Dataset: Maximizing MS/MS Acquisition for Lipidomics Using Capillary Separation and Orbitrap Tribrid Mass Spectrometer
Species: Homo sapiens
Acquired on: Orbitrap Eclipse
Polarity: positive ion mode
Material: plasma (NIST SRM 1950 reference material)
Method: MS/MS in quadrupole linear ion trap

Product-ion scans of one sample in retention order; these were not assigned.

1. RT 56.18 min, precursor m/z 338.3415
[57.003, 1000]
[83.087, 412]
[100.064, 422]
[109.004, 200]
[121.043, 208]
[123.117, 216]
[137.183, 203]
[182.166, 252]
[193.142, 248]
[209.100, 284]
[210.054, 496]
[213.107, 281]
[221.118, 278]
[227.230, 353]
[238.069, 221]
[238.966, 205]
[249.239, 379]
[267.153, 271]

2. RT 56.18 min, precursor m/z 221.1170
[56.956, 93]
[58.000, 76]
[73.031, 1000]
[74.058, 513]
[86.975, 44]
[88.020, 59]
[91.005, 883]
[91.946, 557]
[133.927, 51]
[137.054, 44]
[138.071, 58]
[151.989, 45]
[162.034, 76]
[165.948, 52]
[180.001, 153]
[194.178, 42]
[208.056, 70]

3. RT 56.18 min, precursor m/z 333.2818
[57.003, 226]
[71.071, 386]
[80.954, 268]
[94.961, 238]
[96.960, 595]
[98.996, 366]
[119.107, 445]
[121.047, 475]
[123.053, 210]
[132.948, 433]
[136.882, 156]
[149.003, 233]
[161.125, 163]
[163.084, 222]
[197.074, 1000]
[273.068, 211]
[290.971, 258]
[315.090, 218]

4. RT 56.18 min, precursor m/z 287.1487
[54.984, 297]
[56.936, 157]
[69.002, 383]
[72.982, 152]
[81.018, 141]
[95.060, 112]
[98.980, 1000]
[109.037, 145]
[111.114, 413]
[116.999, 98]
[121.051, 103]
[134.961, 180]
[149.075, 104]
[160.986, 154]
[163.044, 129]
[189.197, 87]
[227.143, 244]
[269.254, 225]

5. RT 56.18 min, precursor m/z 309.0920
[56.999, 142]
[58.997, 1000]
[69.009, 43]
[109.094, 44]
[116.899, 49]
[123.040, 400]
[192.985, 47]
[212.988, 57]
[249.106, 40]

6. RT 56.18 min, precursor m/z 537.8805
[149.016, 109]
[166.907, 101]
[299.045, 311]
[300.059, 146]
[300.917, 215]
[301.311, 298]
[355.667, 290]
[383.696, 552]
[384.235, 92]
[411.664, 1000]
[416.992, 145]
[425.885, 205]
[453.696, 242]
[454.101, 214]
[477.718, 268]
[495.424, 137]
[495.798, 229]
[496.115, 189]

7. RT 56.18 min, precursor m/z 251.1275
[56.990, 120]
[59.009, 1000]
[80.940, 42]
[95.095, 109]
[98.998, 249]
[119.974, 81]
[148.946, 244]
[153.102, 104]
[195.216, 48]
[233.119, 111]

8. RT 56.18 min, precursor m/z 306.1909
[73.025, 110]
[87.980, 172]
[95.009, 47]
[98.945, 1000]
[107.034, 45]
[111.046, 46]
[160.805, 54]
[165.030, 59]
[172.972, 42]
[217.125, 45]
[217.880, 68]
[228.261, 44]
[236.022, 56]
[243.115, 42]
[246.037, 76]
[264.305, 54]
[288.013, 70]
[288.326, 44]

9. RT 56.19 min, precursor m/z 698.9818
[149.050, 440]
[166.951, 425]
[221.140, 748]
[221.965, 358]
[225.065, 693]
[226.083, 333]
[239.126, 1000]
[239.986, 415]
[295.056, 565]
[296.117, 333]
[299.195, 362]
[369.061, 374]
[370.225, 240]
[514.931, 249]
[529.840, 191]
[557.075, 208]
[634.989, 309]
[635.333, 175]

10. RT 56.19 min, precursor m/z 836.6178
[184.116, 1000]
[185.208, 45]
[538.493, 42]
[577.595, 44]
[654.700, 204]
[727.602, 43]
[778.590, 181]

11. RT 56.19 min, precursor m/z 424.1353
[57.030, 105]
[89.032, 58]
[98.970, 1000]
[101.079, 49]
[122.832, 53]
[157.170, 75]
[179.173, 54]
[228.163, 44]
[353.969, 323]
[354.672, 77]
[368.024, 75]
[381.316, 47]
[381.793, 146]
[407.020, 46]

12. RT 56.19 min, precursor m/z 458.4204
[74.008, 181]
[84.981, 149]
[109.146, 257]
[111.113, 161]
[127.084, 1000]
[152.995, 206]
[180.986, 531]
[185.110, 389]
[199.163, 211]
[203.240, 306]
[308.368, 717]
[328.294, 158]
[356.773, 181]
[358.745, 437]
[359.100, 192]
[360.688, 133]
[440.154, 250]
[440.488, 148]

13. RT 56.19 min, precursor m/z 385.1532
[72.994, 184]
[91.063, 148]
[148.946, 188]
[167.001, 201]
[168.983, 102]
[221.053, 149]
[223.071, 292]
[225.061, 490]
[226.143, 165]
[227.041, 1000]
[228.968, 126]
[239.093, 197]
[240.039, 129]
[241.097, 251]
[298.144, 98]
[299.160, 135]
[301.014, 246]
[358.662, 430]

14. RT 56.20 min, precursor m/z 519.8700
[148.936, 100]
[150.077, 73]
[221.027, 49]
[243.813, 48]
[298.956, 163]
[299.967, 96]
[332.849, 84]
[335.133, 50]
[398.138, 57]
[440.096, 52]
[459.689, 192]
[475.991, 60]
[477.701, 1000]
[479.886, 47]
[482.297, 49]
[495.666, 402]
[496.153, 297]
[502.176, 84]

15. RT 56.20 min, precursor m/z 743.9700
[184.028, 167]
[286.318, 692]
[401.927, 119]
[414.779, 374]
[428.828, 153]
[429.783, 285]
[455.907, 101]
[456.809, 198]
[471.691, 377]
[472.349, 101]
[486.858, 100]
[498.822, 366]
[514.048, 123]
[527.976, 235]
[540.905, 1000]
[580.842, 206]
[622.879, 907]
[703.951, 127]

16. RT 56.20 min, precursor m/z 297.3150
[54.959, 207]
[56.893, 340]
[68.988, 136]
[70.995, 102]
[73.036, 242]
[81.074, 220]
[83.077, 109]
[91.060, 284]
[93.098, 154]
[95.121, 79]
[97.109, 122]
[121.147, 84]
[225.083, 341]
[226.020, 126]
[227.039, 1000]
[228.927, 120]
[281.039, 84]
[282.934, 129]

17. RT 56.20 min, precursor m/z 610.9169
[73.090, 98]
[222.056, 145]
[239.159, 163]
[240.036, 165]
[285.058, 105]
[285.710, 86]
[355.043, 562]
[356.011, 1000]
[356.690, 92]
[415.918, 111]
[426.729, 196]
[427.082, 88]
[442.069, 83]
[468.830, 196]
[484.046, 86]
[510.985, 100]
[514.780, 95]
[542.950, 129]

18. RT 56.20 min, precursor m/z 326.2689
[56.964, 204]
[58.979, 521]
[70.973, 123]
[85.070, 118]
[88.046, 137]
[97.117, 41]
[120.949, 162]
[137.083, 43]
[147.111, 47]
[165.137, 97]
[183.024, 205]
[241.912, 1000]
[266.108, 66]
[283.994, 71]
[284.300, 47]
[308.144, 87]

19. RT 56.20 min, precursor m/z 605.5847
[70.960, 130]
[85.055, 113]
[95.075, 235]
[109.023, 145]
[111.090, 94]
[123.043, 116]
[225.269, 101]
[298.732, 98]
[299.187, 616]
[346.322, 1000]
[387.797, 143]
[414.857, 177]
[415.974, 103]
[499.797, 102]
[537.702, 86]
[564.148, 120]
[570.515, 360]
[570.868, 291]

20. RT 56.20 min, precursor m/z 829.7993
[81.032, 48]
[86.056, 45]
[95.124, 124]
[184.095, 329]
[219.204, 51]
[225.183, 100]
[272.116, 95]
[340.195, 52]
[416.093, 46]
[523.555, 566]
[570.583, 1000]
[571.096, 117]
[625.821, 46]
[645.959, 55]
[646.614, 159]
[770.332, 63]

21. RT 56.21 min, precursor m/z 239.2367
[44.951, 308]
[56.973, 261]
[72.947, 407]
[80.986, 96]
[83.076, 129]
[88.998, 163]
[91.057, 584]
[95.042, 207]
[105.046, 262]
[108.989, 113]
[119.047, 120]
[123.069, 116]
[133.050, 135]
[146.159, 95]
[148.883, 131]
[164.996, 89]
[179.185, 103]
[221.099, 1000]

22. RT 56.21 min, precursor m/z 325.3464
[55.014, 215]
[56.913, 1000]
[69.031, 433]
[71.069, 378]
[80.953, 184]
[83.057, 331]
[84.995, 352]
[95.111, 175]
[97.094, 404]
[109.081, 246]
[119.137, 161]
[121.082, 202]
[123.063, 218]
[223.246, 189]
[243.039, 190]
[250.104, 165]
[279.042, 257]
[307.323, 230]

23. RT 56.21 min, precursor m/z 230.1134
[69.052, 367]
[71.934, 250]
[84.938, 231]
[86.035, 358]
[88.102, 264]
[100.021, 1000]
[101.043, 637]
[113.041, 683]
[113.952, 242]
[148.094, 263]
[156.090, 884]
[170.101, 775]
[173.063, 228]
[184.056, 970]
[188.022, 266]
[194.859, 222]
[202.106, 526]
[212.038, 284]

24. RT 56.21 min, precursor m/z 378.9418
[133.110, 92]
[137.016, 112]
[151.096, 93]
[157.006, 109]
[213.096, 135]
[222.798, 100]
[231.951, 181]
[250.213, 337]
[276.796, 135]
[284.862, 160]
[290.936, 206]
[308.949, 432]
[318.887, 258]
[327.183, 191]
[336.402, 201]
[336.878, 1000]
[350.994, 142]
[352.872, 137]

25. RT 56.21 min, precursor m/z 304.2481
[54.938, 61]
[57.000, 55]
[69.061, 355]
[81.084, 46]
[99.052, 149]
[111.107, 1000]
[112.996, 128]
[215.143, 56]

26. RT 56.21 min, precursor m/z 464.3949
[73.023, 90]
[90.974, 98]
[149.070, 108]
[166.979, 68]
[168.926, 66]
[171.100, 153]
[202.146, 53]
[223.036, 78]
[312.828, 50]
[342.989, 194]
[344.858, 51]
[358.916, 123]
[359.222, 76]
[359.945, 244]
[360.954, 1000]
[431.111, 406]
[446.911, 78]
[447.371, 52]

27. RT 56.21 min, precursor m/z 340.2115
[56.962, 1000]
[68.980, 191]
[70.966, 274]
[83.088, 245]
[97.047, 220]
[99.991, 503]
[111.150, 338]
[122.933, 188]
[149.055, 219]
[165.032, 317]
[192.975, 290]
[210.092, 357]
[213.133, 335]
[221.084, 538]
[249.115, 382]
[267.321, 307]
[277.077, 307]
[305.239, 225]

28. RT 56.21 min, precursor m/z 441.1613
[99.026, 1000]
[102.055, 51]
[110.964, 43]
[158.963, 70]
[352.077, 278]
[356.747, 304]
[370.966, 76]
[381.419, 60]
[398.659, 67]
[399.175, 65]

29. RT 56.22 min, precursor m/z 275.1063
[44.926, 88]
[57.015, 97]
[71.061, 91]
[85.019, 71]
[89.002, 77]
[95.074, 107]
[105.045, 1000]
[109.090, 100]
[121.108, 84]
[123.161, 164]
[147.044, 66]
[149.023, 114]
[159.125, 63]
[161.123, 65]
[173.146, 66]
[197.004, 494]
[229.178, 61]
[257.144, 199]

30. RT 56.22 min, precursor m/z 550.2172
[221.073, 40]
[222.125, 48]
[223.088, 41]
[226.975, 40]
[239.048, 65]
[240.059, 60]
[241.082, 56]
[356.790, 326]
[384.808, 1000]
[426.857, 615]
[468.912, 358]
[510.982, 169]

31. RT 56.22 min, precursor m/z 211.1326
[54.937, 314]
[56.974, 649]
[69.097, 460]
[70.972, 283]
[80.949, 503]
[83.007, 422]
[95.115, 683]
[97.049, 266]
[98.904, 363]
[105.025, 1000]
[109.107, 529]
[111.096, 309]
[123.103, 583]
[137.140, 459]
[149.095, 633]
[151.129, 310]
[155.092, 597]
[183.064, 334]

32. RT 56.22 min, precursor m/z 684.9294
[73.018, 73]
[90.930, 65]
[149.088, 80]
[221.056, 123]
[225.050, 226]
[239.053, 297]
[285.005, 78]
[295.188, 66]
[299.063, 162]
[341.000, 63]
[355.138, 412]
[359.032, 1000]
[371.343, 62]
[418.965, 73]
[429.124, 646]
[531.813, 85]
[551.984, 77]
[620.064, 63]

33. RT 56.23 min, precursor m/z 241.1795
[54.893, 513]
[56.964, 1000]
[68.999, 588]
[71.039, 413]
[82.996, 620]
[90.980, 237]
[93.058, 244]
[95.077, 358]
[96.989, 369]
[109.084, 405]
[114.059, 307]
[121.129, 323]
[153.019, 263]
[167.119, 355]
[181.105, 269]
[185.104, 252]
[213.058, 318]
[223.077, 542]

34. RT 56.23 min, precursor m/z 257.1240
[57.021, 1000]
[69.083, 342]
[71.080, 418]
[83.075, 294]
[85.086, 243]
[91.049, 152]
[95.106, 281]
[109.077, 191]
[121.081, 294]
[141.981, 152]
[147.024, 175]
[149.051, 184]
[159.039, 150]
[183.050, 588]
[187.122, 195]
[201.097, 197]
[211.053, 251]
[229.247, 197]

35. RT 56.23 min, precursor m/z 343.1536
[56.921, 158]
[73.037, 523]
[91.000, 608]
[101.086, 154]
[105.022, 796]
[120.960, 125]
[123.152, 111]
[162.949, 1000]
[211.009, 134]
[235.005, 100]
[254.774, 366]
[255.155, 166]
[266.111, 105]
[268.946, 150]
[282.759, 162]
[301.215, 121]
[325.268, 114]
[326.775, 176]

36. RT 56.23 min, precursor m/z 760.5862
[184.053, 1000]
[185.029, 265]
[185.991, 102]

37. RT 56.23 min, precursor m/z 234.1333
[54.967, 154]
[56.952, 91]
[70.958, 154]
[83.043, 300]
[88.972, 110]
[95.033, 54]
[99.067, 126]
[101.080, 185]
[111.068, 620]
[129.062, 183]
[147.071, 86]
[155.055, 822]
[173.036, 1000]
[177.974, 165]
[199.135, 154]
[206.079, 84]
[217.107, 908]
[234.137, 730]

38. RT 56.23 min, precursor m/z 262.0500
[83.037, 108]
[99.090, 267]
[115.023, 96]
[122.106, 91]
[124.109, 76]
[135.022, 83]
[137.855, 74]
[159.881, 297]
[171.922, 181]
[172.787, 86]
[177.182, 100]
[177.953, 1000]
[189.922, 96]
[205.078, 108]
[214.219, 69]
[216.157, 83]
[217.061, 170]
[218.180, 128]

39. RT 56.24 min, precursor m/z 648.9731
[264.172, 243]
[357.018, 247]
[398.903, 176]
[413.700, 239]
[422.809, 362]
[440.695, 348]
[454.749, 163]
[455.941, 174]
[464.923, 247]
[482.838, 197]
[498.000, 283]
[506.987, 499]
[521.927, 274]
[548.944, 1000]
[580.939, 229]
[581.639, 213]
[589.077, 199]
[631.033, 316]

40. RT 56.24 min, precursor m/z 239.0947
[56.964, 284]
[68.959, 149]
[73.003, 142]
[80.947, 101]
[89.109, 134]
[89.940, 98]
[91.028, 292]
[94.993, 200]
[97.054, 157]
[103.095, 90]
[105.092, 92]
[121.158, 124]
[158.182, 193]
[184.020, 113]
[194.239, 142]
[198.110, 141]
[212.012, 106]
[222.152, 1000]

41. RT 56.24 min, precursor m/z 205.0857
[54.970, 215]
[56.977, 170]
[88.014, 247]
[94.058, 200]
[106.921, 134]
[120.973, 183]
[121.994, 172]
[123.050, 180]
[123.955, 163]
[125.055, 225]
[132.839, 689]
[134.162, 172]
[149.025, 502]
[149.892, 456]
[160.047, 408]
[162.152, 150]
[177.938, 1000]
[188.025, 283]

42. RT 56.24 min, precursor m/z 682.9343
[102.045, 237]
[239.828, 210]
[285.065, 214]
[314.213, 263]
[405.754, 267]
[444.892, 209]
[474.689, 461]
[480.711, 284]
[482.129, 232]
[489.022, 257]
[508.991, 448]
[516.838, 676]
[517.233, 234]
[530.942, 399]
[532.932, 234]
[550.783, 454]
[551.119, 319]
[618.870, 1000]

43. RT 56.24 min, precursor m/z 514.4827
[88.124, 1000]
[102.053, 50]
[213.214, 47]
[356.759, 276]
[384.793, 562]
[385.284, 63]
[399.698, 79]
[402.329, 61]
[402.766, 41]
[426.729, 73]
[427.138, 53]
[430.340, 51]

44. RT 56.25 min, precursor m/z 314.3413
[54.966, 537]
[56.949, 94]
[81.038, 306]
[90.988, 1000]
[92.040, 591]
[99.100, 90]
[111.100, 41]
[148.996, 437]
[149.944, 287]
[225.153, 608]
[225.958, 57]

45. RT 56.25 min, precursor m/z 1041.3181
[356.785, 344]
[383.767, 171]
[384.968, 341]
[398.682, 156]
[399.666, 342]
[425.815, 129]
[426.861, 771]
[441.789, 447]
[468.825, 916]
[483.875, 212]
[510.925, 759]
[520.780, 308]
[526.044, 538]
[550.881, 136]
[552.988, 1000]
[562.863, 163]
[585.046, 168]
[699.286, 152]

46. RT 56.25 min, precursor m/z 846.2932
[148.968, 309]
[166.968, 181]
[184.035, 526]
[221.023, 433]
[225.136, 593]
[227.001, 130]
[239.150, 1000]
[286.297, 294]
[295.046, 365]
[299.139, 293]
[313.197, 234]
[369.168, 237]
[504.492, 227]
[533.974, 153]
[547.547, 187]
[549.442, 153]
[644.714, 290]
[663.400, 166]

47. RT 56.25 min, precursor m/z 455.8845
[74.068, 49]
[88.078, 58]
[121.121, 64]
[277.148, 59]
[305.059, 86]
[319.853, 227]
[332.841, 42]
[348.019, 71]
[354.752, 72]
[355.975, 218]
[356.925, 180]
[357.717, 1000]
[371.963, 380]
[372.968, 50]
[385.784, 663]
[412.361, 48]
[413.691, 220]
[414.045, 124]

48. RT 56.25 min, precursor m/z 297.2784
[54.985, 145]
[57.014, 194]
[68.994, 100]
[71.091, 87]
[73.020, 203]
[74.984, 71]
[81.000, 79]
[83.104, 76]
[91.051, 227]
[92.999, 74]
[97.089, 74]
[111.029, 72]
[225.061, 299]
[226.073, 184]
[227.052, 1000]
[228.941, 121]
[281.062, 76]
[282.980, 174]

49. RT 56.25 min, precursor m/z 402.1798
[72.960, 134]
[99.094, 577]
[100.005, 270]
[149.046, 176]
[149.988, 168]
[166.947, 245]
[171.184, 137]
[221.082, 393]
[222.092, 477]
[225.033, 942]
[225.907, 1000]
[226.992, 173]
[239.143, 584]
[240.062, 696]
[295.095, 248]
[296.139, 925]
[300.082, 427]
[314.070, 203]

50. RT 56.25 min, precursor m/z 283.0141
[54.967, 109]
[88.028, 380]
[142.078, 1000]

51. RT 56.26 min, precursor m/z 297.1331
[54.979, 125]
[56.941, 154]
[69.049, 96]
[72.994, 237]
[74.963, 92]
[81.007, 94]
[83.116, 64]
[85.002, 60]
[91.013, 286]
[93.044, 76]
[95.058, 67]
[97.073, 90]
[225.027, 303]
[226.022, 164]
[227.003, 1000]
[229.027, 176]
[279.257, 49]
[282.982, 112]

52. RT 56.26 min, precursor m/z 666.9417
[146.979, 87]
[149.127, 76]
[161.108, 86]
[175.071, 90]
[215.107, 71]
[243.215, 65]
[369.362, 1000]
[416.818, 132]
[431.858, 108]
[458.835, 124]
[473.890, 48]
[500.792, 196]
[514.826, 128]
[515.808, 102]
[542.745, 113]
[543.070, 160]
[582.806, 99]
[624.895, 282]

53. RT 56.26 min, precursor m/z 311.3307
[56.955, 63]
[73.015, 199]
[91.073, 174]
[221.065, 809]
[225.054, 419]
[227.019, 71]
[239.041, 1000]

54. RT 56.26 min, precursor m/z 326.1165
[56.964, 148]
[58.964, 458]
[71.068, 111]
[73.941, 46]
[83.068, 43]
[85.064, 48]
[88.088, 142]
[88.914, 54]
[117.132, 80]
[121.051, 168]
[182.985, 107]
[230.209, 44]
[241.995, 1000]
[284.087, 102]
[308.161, 54]
[309.278, 74]

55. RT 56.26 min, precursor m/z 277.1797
[56.954, 729]
[81.081, 228]
[107.871, 235]
[109.098, 218]
[144.889, 204]
[156.992, 260]
[157.964, 234]
[159.963, 217]
[175.092, 204]
[176.193, 249]
[177.972, 215]
[179.889, 331]
[222.051, 1000]
[232.085, 346]
[235.147, 178]
[236.174, 748]
[260.256, 338]
[261.194, 228]

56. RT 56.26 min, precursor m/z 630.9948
[354.807, 81]
[356.832, 1000]
[371.753, 284]
[381.011, 80]
[399.177, 161]
[413.766, 248]
[423.065, 79]
[437.711, 72]
[440.872, 142]
[441.247, 72]
[464.836, 148]
[465.527, 71]
[479.682, 98]
[482.868, 147]
[506.828, 95]
[521.955, 138]
[525.030, 126]
[549.102, 214]

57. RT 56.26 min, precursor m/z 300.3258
[57.022, 1000]
[69.039, 124]
[80.947, 176]
[83.091, 407]
[85.041, 254]
[95.076, 125]
[97.083, 168]
[110.998, 228]
[121.117, 158]
[138.137, 195]
[139.156, 155]
[198.205, 178]
[239.792, 326]
[240.118, 124]
[247.233, 138]
[254.919, 150]
[282.032, 742]
[283.960, 156]

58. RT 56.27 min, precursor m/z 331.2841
[54.974, 96]
[69.079, 69]
[71.084, 154]
[81.024, 73]
[85.031, 82]
[91.043, 128]
[92.012, 68]
[95.087, 129]
[99.060, 1000]
[109.144, 72]
[111.089, 62]
[123.146, 77]
[135.087, 63]
[149.088, 75]
[176.916, 78]
[228.929, 206]
[271.009, 330]
[313.052, 147]

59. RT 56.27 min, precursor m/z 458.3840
[73.980, 262]
[89.031, 177]
[97.012, 190]
[109.099, 289]
[127.130, 1000]
[153.117, 157]
[180.990, 609]
[184.891, 156]
[185.230, 176]
[199.234, 210]
[203.179, 746]
[308.131, 277]
[315.185, 179]
[334.830, 207]
[358.717, 158]
[381.171, 195]
[385.920, 135]
[397.927, 150]

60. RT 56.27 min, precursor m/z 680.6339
[312.344, 1000]
[369.386, 277]
[387.669, 131]
[403.999, 139]
[430.780, 198]
[472.979, 194]
[486.057, 137]
[495.241, 935]
[511.732, 167]
[529.613, 168]
[551.329, 989]
[551.748, 152]
[556.989, 633]
[607.033, 196]
[607.467, 780]
[627.340, 153]
[662.572, 502]
[663.536, 427]
